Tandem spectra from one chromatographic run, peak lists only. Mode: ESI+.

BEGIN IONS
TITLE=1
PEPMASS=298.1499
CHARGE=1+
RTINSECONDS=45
298.149 100
122.081 46
102.055 35
117.055 24
194.103 13
99.044 12
104.071 9
238.129 9
134.081 7
98.060 6
158.081 5
116.071 4
128.071 4
174.076 3
280.140 3
140.071 3
206.103 2
192.087 2
END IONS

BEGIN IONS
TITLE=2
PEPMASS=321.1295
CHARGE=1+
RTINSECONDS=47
174.076 100
146.081 30
102.055 12
86.060 11
128.071 9
114.055 8
88.039 8
275.126 7
303.160 7
303.123 6
188.091 3
215.066 3
END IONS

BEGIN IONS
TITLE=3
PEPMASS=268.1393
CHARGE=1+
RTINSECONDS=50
122.081 100
268.138 40
104.071 36
87.044 18
102.055 16
164.082 11
147.065 7
208.120 6
164.094 6
97.028 6
129.054 5
176.093 5
146.082 5
128.071 4
158.081 4
99.044 4
85.029 4
250.127 3
END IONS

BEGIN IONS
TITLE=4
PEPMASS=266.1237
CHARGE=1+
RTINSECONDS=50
266.123 100
230.103 48
144.066 46
174.076 41
104.071 39
128.071 35
84.045 30
206.103 27
248.113 20
162.076 19
102.055 14
156.066 12
114.055 12
122.081 9
116.071 8
200.092 7
152.071 7
218.103 6
END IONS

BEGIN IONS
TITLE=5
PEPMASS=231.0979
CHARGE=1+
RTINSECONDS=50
143.082 100
203.103 99
116.071 86
102.055 56
199.071 31
157.061 30
231.101 26
127.050 23
171.077 12
185.092 11
185.056 10
157.097 9
85.076 7
159.113 7
213.087 6
128.071 4
99.092 4
114.055 3
END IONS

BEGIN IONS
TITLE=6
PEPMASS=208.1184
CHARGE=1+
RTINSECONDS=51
208.118 100
104.071 97
116.071 96
148.097 77
88.076 53
142.086 23
190.107 13
112.076 8
172.097 8
130.086 7
82.065 5
158.081 4
END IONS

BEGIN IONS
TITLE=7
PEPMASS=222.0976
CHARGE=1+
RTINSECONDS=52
104.071 100
118.086 59
130.086 51
162.113 39
134.081 32
204.103 29
86.060 28
190.107 25
146.082 22
102.091 20
132.066 20
204.123 19
98.060 15
112.076 14
162.092 13
106.075 13
122.081 12
172.097 12
END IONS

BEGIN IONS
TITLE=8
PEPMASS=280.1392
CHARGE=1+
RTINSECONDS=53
248.113 100
280.138 79
104.071 43
234.134 28
160.061 21
220.118 20
98.060 20
230.103 18
188.092 17
142.086 15
130.086 14
128.071 13
132.066 12
158.083 11
262.125 10
176.092 9
192.087 9
116.071 7
END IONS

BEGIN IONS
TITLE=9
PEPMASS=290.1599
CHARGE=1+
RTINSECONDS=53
272.149 100
290.162 96
168.102 42
96.081 6
249.028 5
150.091 4
140.071 4
221.033 3
END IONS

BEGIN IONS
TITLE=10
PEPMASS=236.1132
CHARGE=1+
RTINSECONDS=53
159.065 100
104.071 91
138.055 30
126.055 25
218.102 23
236.111 13
86.060 11
204.087 11
144.066 10
168.066 9
84.045 9
186.076 8
158.081 7
115.039 7
122.081 7
87.044 6
98.060 6
190.144 5
END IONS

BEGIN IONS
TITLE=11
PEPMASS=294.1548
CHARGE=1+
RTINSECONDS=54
294.156 100
248.150 93
156.102 50
104.071 50
144.102 35
202.108 29
126.091 24
232.118 23
88.039 20
172.097 18
276.144 18
190.108 16
230.139 12
262.129 11
162.076 10
184.097 9
200.092 8
134.081 8
END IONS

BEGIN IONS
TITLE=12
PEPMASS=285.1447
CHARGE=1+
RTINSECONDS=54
285.145 100
270.121 14
197.092 11
252.111 9
239.103 9
239.139 6
225.124 6
224.116 5
226.131 3
138.055 1
195.113 1
253.120 1
97.029 1
267.136 1
249.123 1
116.071 1
181.097 1
267.097 1
END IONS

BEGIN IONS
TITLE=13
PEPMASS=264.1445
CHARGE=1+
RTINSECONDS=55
246.134 100
196.097 25
104.071 14
134.081 12
180.102 9
219.098 6
214.108 5
136.076 5
86.060 4
246.097 4
228.123 3
172.097 3
END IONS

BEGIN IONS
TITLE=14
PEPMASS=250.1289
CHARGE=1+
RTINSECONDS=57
104.071 100
250.128 20
86.060 6
232.118 5
218.103 5
END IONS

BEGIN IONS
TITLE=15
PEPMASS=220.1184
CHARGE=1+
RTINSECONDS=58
104.071 100
128.071 71
170.081 66
188.092 50
160.061 49
111.044 46
220.117 37
174.113 29
85.029 26
86.060 24
126.055 22
102.055 16
99.044 16
110.060 14
202.108 14
83.049 14
84.045 13
129.055 11
END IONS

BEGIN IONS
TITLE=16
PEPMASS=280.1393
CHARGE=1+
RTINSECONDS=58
248.113 100
280.138 48
132.066 21
192.087 21
230.103 15
104.071 13
160.061 13
220.118 11
158.081 7
174.076 6
188.092 6
117.055 5
102.055 5
98.060 4
212.092 4
142.086 4
88.039 3
128.071 3
END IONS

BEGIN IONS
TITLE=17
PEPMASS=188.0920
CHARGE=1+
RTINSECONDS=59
188.092 100
170.081 76
84.045 68
128.071 46
111.044 29
126.055 25
143.082 23
85.029 21
83.049 13
140.071 11
152.071 11
86.060 10
146.081 9
129.055 8
110.060 8
98.060 7
124.076 7
114.055 6
END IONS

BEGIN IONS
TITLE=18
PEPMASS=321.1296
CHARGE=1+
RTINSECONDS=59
174.076 100
146.081 33
102.055 16
128.071 12
86.060 11
114.055 9
88.040 9
100.076 3
END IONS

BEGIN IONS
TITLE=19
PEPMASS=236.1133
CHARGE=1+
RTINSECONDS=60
104.071 100
159.065 35
115.039 12
86.060 9
236.112 8
218.103 5
END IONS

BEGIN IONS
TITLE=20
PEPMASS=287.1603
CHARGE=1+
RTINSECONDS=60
287.161 100
183.113 59
165.102 34
137.108 6
225.091 4
269.150 2
227.147 2
255.135 2
269.115 2
END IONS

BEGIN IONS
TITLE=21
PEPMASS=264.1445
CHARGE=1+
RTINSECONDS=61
104.071 100
246.134 46
232.118 17
86.060 15
196.097 15
134.081 13
111.044 12
246.112 11
214.108 10
129.055 9
218.118 8
83.049 7
126.055 6
97.028 6
122.081 5
115.075 5
143.071 5
146.082 4
END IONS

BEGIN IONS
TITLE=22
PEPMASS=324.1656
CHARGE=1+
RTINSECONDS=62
104.071 100
134.081 53
146.081 37
292.139 29
86.060 15
116.071 14
122.081 13
306.104 13
102.055 12
84.044 12
306.152 12
307.128 12
98.060 10
130.086 10
111.044 10
158.081 9
190.071 9
83.049 8
END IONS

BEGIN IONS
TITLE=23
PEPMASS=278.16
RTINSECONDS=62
260.150 100
194.118 12
134.081 8
242.139 8
104.071 4
242.102 4
95.086 4
260.111 3
218.102 3
END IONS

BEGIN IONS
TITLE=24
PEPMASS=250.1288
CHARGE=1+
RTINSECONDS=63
104.071 100
250.127 28
86.060 15
232.118 6
122.081 6
218.103 5
101.060 5
111.044 5
END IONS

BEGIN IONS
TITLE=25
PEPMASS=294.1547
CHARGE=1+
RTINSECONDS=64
104.071 100
248.149 92
122.081 71
262.129 67
134.081 39
144.102 36
202.108 35
142.086 34
112.076 31
244.118 29
95.049 24
158.081 22
156.102 21
190.108 20
155.071 19
276.143 18
170.081 16
111.044 16
END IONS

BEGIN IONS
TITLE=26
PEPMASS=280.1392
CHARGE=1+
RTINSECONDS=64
248.113 100
280.137 57
104.071 28
192.087 21
220.118 19
132.066 19
230.103 16
128.071 13
160.061 12
188.092 11
116.071 8
144.066 8
176.092 6
158.081 6
84.045 6
159.065 6
174.076 6
156.066 5
END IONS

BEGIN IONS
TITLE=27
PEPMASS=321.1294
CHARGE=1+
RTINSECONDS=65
174.076 100
146.081 31
102.055 14
86.060 11
128.071 10
114.055 9
88.039 9
100.076 3
END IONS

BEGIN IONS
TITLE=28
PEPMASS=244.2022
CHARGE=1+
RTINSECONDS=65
244.202 100
100.112 84
209.165 29
227.176 23
198.076 16
128.071 6
117.139 5
156.077 4
216.087 3
226.107 3
100.076 3
83.086 3
226.071 3
END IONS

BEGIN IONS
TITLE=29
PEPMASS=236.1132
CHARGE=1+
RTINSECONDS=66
159.065 100
104.071 15
218.120 5
134.081 5
115.039 4
204.087 4
218.099 4
117.055 3
END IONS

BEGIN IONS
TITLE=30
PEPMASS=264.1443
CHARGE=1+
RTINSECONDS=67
104.071 100
246.134 25
111.044 16
232.119 15
86.060 13
144.066 11
196.097 10
214.108 9
218.117 9
246.112 8
129.055 8
122.081 7
83.049 7
85.029 6
143.071 6
126.055 5
246.170 5
128.071 5
END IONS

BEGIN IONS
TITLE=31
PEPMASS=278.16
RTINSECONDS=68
260.150 100
194.118 10
242.138 9
95.086 3
104.071 3
END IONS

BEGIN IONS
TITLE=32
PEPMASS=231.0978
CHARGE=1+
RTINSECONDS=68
203.103 100
102.055 60
116.071 55
171.066 32
83.049 28
157.098 24
111.044 21
199.072 19
156.066 16
141.066 12
98.060 11
171.078 8
186.113 8
153.056 7
159.114 6
99.044 6
143.083 6
213.125 6
END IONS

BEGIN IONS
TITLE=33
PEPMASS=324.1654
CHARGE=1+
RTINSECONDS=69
104.071 100
292.139 18
134.081 13
86.060 12
130.087 10
111.044 10
146.081 9
122.082 7
306.154 7
116.071 6
84.045 5
203.092 4
102.055 4
87.044 4
306.102 4
83.049 3
129.055 3
128.070 3
END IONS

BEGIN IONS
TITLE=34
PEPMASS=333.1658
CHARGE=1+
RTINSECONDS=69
333.167 100
202.108 19
229.119 16
132.066 10
315.119 9
212.092 8
104.071 5
98.060 4
83.049 3
287.125 3
184.097 3
315.157 2
169.061 2
125.071 2
159.077 2
128.071 1
301.140 1
230.102 1
END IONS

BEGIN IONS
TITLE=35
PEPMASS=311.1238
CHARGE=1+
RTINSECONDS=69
311.124 100
293.113 33
275.103 12
265.118 5
293.149 5
247.107 5
231.113 4
249.123 4
233.094 3
294.097 3
293.080 2
177.091 2
229.099 2
204.102 2
159.081 2
251.103 2
233.118 2
109.065 2
END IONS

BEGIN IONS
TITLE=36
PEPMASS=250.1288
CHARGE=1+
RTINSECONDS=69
104.071 100
86.060 14
218.103 11
232.117 6
122.081 6
101.060 5
111.044 4
END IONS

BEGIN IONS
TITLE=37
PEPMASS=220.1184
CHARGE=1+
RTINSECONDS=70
104.071 100
128.071 40
220.117 39
170.081 37
188.092 29
160.061 28
126.055 21
84.045 20
111.044 18
110.060 15
146.081 14
86.060 12
152.071 9
83.049 8
99.044 6
202.108 6
100.076 5
160.098 5
END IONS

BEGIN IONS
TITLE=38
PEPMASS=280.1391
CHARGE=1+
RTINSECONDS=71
280.139 100
220.118 66
128.071 60
104.071 58
188.092 47
144.066 41
116.071 34
176.092 29
84.045 29
159.065 26
230.103 22
156.066 20
248.113 12
158.081 8
262.128 7
98.060 7
152.071 7
214.108 6
END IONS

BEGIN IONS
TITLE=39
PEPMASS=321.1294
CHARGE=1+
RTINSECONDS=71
174.076 100
146.081 32
102.055 14
86.060 11
128.071 11
114.055 9
88.039 8
321.133 7
100.076 3
END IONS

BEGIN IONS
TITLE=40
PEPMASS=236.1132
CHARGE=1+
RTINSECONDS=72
159.065 100
218.119 5
104.071 5
218.102 5
115.039 3
117.054 3
201.076 3
134.081 3
END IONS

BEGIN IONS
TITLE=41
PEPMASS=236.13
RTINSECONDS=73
236.128 100
159.065 98
218.119 6
218.102 5
104.071 4
115.039 4
145.050 4
END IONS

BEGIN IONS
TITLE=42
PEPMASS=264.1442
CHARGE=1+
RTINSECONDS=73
104.071 100
246.133 42
144.066 25
111.044 17
232.118 16
86.060 14
126.055 12
196.097 11
214.107 10
246.113 9
128.071 9
83.049 7
180.103 7
84.045 6
129.055 5
122.081 5
115.076 5
143.071 5
END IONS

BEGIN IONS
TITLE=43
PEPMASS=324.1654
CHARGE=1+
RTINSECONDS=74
104.071 100
86.060 13
292.139 11
111.044 7
306.153 7
130.086 7
122.081 5
203.092 5
232.118 4
101.060 4
307.130 3
306.103 3
146.082 3
83.049 3
214.108 3
129.055 3
END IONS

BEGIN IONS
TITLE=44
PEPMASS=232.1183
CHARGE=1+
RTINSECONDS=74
232.118 100
200.092 39
214.107 15
128.071 11
96.044 10
140.071 10
126.055 8
98.060 7
154.086 7
86.060 7
111.044 6
158.082 5
152.070 5
84.045 4
172.097 4
196.097 4
182.082 4
100.112 4
END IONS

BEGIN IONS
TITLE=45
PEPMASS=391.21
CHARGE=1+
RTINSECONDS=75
391.209 100
287.160 58
149.024 26
219.113 8
237.123 8
269.149 8
209.129 8
177.103 6
255.135 5
191.118 2
END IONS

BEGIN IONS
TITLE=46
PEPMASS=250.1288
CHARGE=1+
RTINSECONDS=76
104.071 100
218.103 17
158.118 12
86.060 10
101.060 10
232.117 10
129.055 7
122.081 7
138.055 6
140.107 6
111.044 4
126.055 4
140.071 3
END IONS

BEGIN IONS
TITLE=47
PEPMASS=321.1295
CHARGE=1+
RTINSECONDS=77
174.076 100
146.081 31
102.055 14
128.071 11
86.060 11
114.055 9
88.039 8
321.132 7
100.076 3
END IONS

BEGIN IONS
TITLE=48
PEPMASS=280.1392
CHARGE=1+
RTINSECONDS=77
104.071 100
128.071 94
220.118 94
188.092 70
144.066 69
116.071 60
84.045 60
230.103 44
176.092 40
159.066 39
156.065 29
248.113 21
158.081 17
98.060 17
262.107 15
99.044 14
152.071 14
214.108 13
END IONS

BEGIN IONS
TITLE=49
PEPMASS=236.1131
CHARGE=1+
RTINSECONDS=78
159.065 100
218.119 5
145.050 4
201.076 3
117.055 3
END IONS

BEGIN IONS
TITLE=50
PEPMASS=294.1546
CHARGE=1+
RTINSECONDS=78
234.133 100
104.071 86
202.107 56
142.086 44
134.081 43
112.076 41
130.086 41
262.129 33
190.108 32
172.097 32
244.118 22
184.097 22
124.076 16
156.102 12
100.112 11
116.071 10
228.124 10
122.082 10
END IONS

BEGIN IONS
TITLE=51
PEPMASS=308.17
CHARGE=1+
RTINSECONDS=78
104.071 100
88.039 96
134.081 59
162.076 55
262.166 40
144.066 34
291.134 24
170.118 22
102.055 21
116.071 20
114.055 18
276.145 15
111.044 15
76.040 15
158.118 14
140.107 13
290.159 12
172.097 12
END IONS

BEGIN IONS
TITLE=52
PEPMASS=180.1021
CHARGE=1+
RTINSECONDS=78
180.102 100
162.092 23
148.076 9
134.097 4
152.071 4
121.089 3
120.081 3
162.055 1
113.060 1
134.060 1
162.128 1
END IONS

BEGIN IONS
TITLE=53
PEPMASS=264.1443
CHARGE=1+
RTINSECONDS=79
104.071 100
144.066 27
126.055 26
246.134 22
232.119 17
111.044 15
246.112 14
86.060 14
84.045 13
218.118 10
115.076 9
214.108 9
128.071 8
196.097 7
129.055 7
122.081 6
220.134 6
83.049 6
END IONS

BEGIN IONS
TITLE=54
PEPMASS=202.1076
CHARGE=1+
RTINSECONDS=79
202.107 100
184.097 81
98.060 33
99.044 26
128.071 22
111.044 21
84.044 15
100.076 13
142.086 11
142.050 11
83.049 10
125.060 9
170.081 8
110.060 8
124.076 7
166.087 6
126.055 6
114.055 6
END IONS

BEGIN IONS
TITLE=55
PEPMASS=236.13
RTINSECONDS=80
159.065 100
236.128 85
218.118 6
145.050 4
201.076 4
117.055 3
END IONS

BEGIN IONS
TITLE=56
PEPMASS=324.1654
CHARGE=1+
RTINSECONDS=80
104.071 100
292.139 11
86.060 11
111.044 9
122.081 6
130.086 6
307.128 5
306.151 5
83.049 5
214.108 4
87.044 4
232.119 4
171.066 4
129.055 3
END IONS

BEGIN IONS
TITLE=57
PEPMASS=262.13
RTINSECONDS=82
230.103 100
244.118 44
212.092 14
86.060 12
202.107 7
184.098 6
98.060 5
216.123 5
198.112 4
146.081 4
186.112 4
99.044 4
226.106 4
132.066 3
158.082 3
126.055 3
END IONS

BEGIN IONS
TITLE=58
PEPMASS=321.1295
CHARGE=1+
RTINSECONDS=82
174.076 100
146.081 32
102.055 15
128.071 12
86.060 11
114.055 9
88.039 8
321.130 8
188.092 4
160.061 4
END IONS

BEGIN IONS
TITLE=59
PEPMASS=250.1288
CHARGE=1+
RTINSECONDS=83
104.071 100
101.060 12
129.055 9
86.060 8
232.121 6
122.081 3
END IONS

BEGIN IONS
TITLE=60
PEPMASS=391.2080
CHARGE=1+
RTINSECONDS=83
391.208 100
287.160 56
149.023 23
269.151 8
219.113 8
209.129 8
237.124 7
177.103 6
255.135 5
191.118 3
251.140 2
END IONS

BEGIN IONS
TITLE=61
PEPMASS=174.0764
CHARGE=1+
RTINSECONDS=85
132.066 100
128.071 43
100.039 37
142.050 34
174.076 21
114.055 17
156.066 16
96.044 14
86.060 11
88.076 6
130.034 4
146.081 3
82.029 3
98.060 3
END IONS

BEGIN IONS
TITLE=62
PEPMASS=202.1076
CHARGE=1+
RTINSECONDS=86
184.097 100
202.107 56
98.060 15
154.087 6
84.045 5
99.044 5
166.086 5
142.050 4
124.076 4
142.086 4
114.055 3
END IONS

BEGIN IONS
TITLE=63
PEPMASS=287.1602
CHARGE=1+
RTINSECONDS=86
144.066 100
287.162 76
183.113 49
84.045 41
151.087 28
116.071 7
123.092 6
END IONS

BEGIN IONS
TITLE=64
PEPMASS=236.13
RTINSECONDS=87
159.065 100
236.128 88
218.118 7
146.081 4
176.128 4
END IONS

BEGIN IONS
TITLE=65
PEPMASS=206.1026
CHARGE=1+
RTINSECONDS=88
146.081 100
128.071 82
102.055 65
132.066 48
156.066 39
171.066 30
116.071 27
142.050 27
86.060 26
125.060 23
114.055 20
174.076 18
188.091 16
116.053 15
188.108 15
188.071 15
88.076 15
96.044 14
END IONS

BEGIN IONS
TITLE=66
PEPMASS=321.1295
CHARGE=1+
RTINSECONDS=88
174.076 100
146.081 30
102.055 16
128.071 12
86.060 11
114.055 9
321.129 9
88.039 8
160.061 5
188.092 5
100.076 4
132.066 3
END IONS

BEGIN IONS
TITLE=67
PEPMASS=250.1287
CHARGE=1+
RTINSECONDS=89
104.071 100
101.060 12
129.055 8
86.060 7
232.122 4
250.130 3
END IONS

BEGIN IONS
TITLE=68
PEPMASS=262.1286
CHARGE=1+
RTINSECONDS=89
230.102 100
244.118 75
212.092 21
86.060 18
202.108 9
184.097 9
146.081 7
234.133 6
226.107 6
104.070 6
198.112 6
99.044 6
186.113 5
98.060 5
166.087 5
216.123 4
END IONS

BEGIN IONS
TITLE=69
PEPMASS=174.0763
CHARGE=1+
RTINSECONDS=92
132.066 100
128.071 77
100.039 30
142.050 29
156.066 26
96.044 21
174.077 19
114.055 17
86.060 13
88.076 8
117.055 4
98.060 4
82.029 3
END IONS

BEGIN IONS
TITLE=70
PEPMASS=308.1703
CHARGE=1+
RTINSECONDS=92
262.165 100
102.055 68
104.071 65
291.134 53
170.118 52
158.118 48
176.092 24
216.123 23
140.107 21
90.055 20
158.081 18
128.071 15
276.145 15
122.081 14
156.066 12
144.066 11
244.155 10
95.086 10
END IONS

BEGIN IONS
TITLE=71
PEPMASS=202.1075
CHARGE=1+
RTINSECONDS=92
184.097 100
202.108 52
98.060 11
154.086 5
166.086 4
142.086 3
END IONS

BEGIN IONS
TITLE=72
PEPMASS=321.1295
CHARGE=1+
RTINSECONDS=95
174.076 100
146.081 32
102.055 17
128.071 13
86.060 11
160.061 10
188.092 9
114.055 9
321.131 9
88.039 8
132.066 6
100.076 4
END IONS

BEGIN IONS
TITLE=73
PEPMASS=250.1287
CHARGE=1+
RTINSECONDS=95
104.071 100
101.060 12
129.055 8
86.060 6
232.122 4
158.118 3
END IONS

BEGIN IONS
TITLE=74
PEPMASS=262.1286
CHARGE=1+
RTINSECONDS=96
244.118 100
230.103 89
212.092 46
234.133 23
104.071 18
184.097 11
202.108 10
198.113 9
98.060 8
226.108 7
166.086 6
186.113 5
216.123 4
126.055 4
86.060 4
182.081 4
152.071 3
214.109 3
END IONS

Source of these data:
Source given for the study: environmental samples
Acquired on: Q Exactive
Sample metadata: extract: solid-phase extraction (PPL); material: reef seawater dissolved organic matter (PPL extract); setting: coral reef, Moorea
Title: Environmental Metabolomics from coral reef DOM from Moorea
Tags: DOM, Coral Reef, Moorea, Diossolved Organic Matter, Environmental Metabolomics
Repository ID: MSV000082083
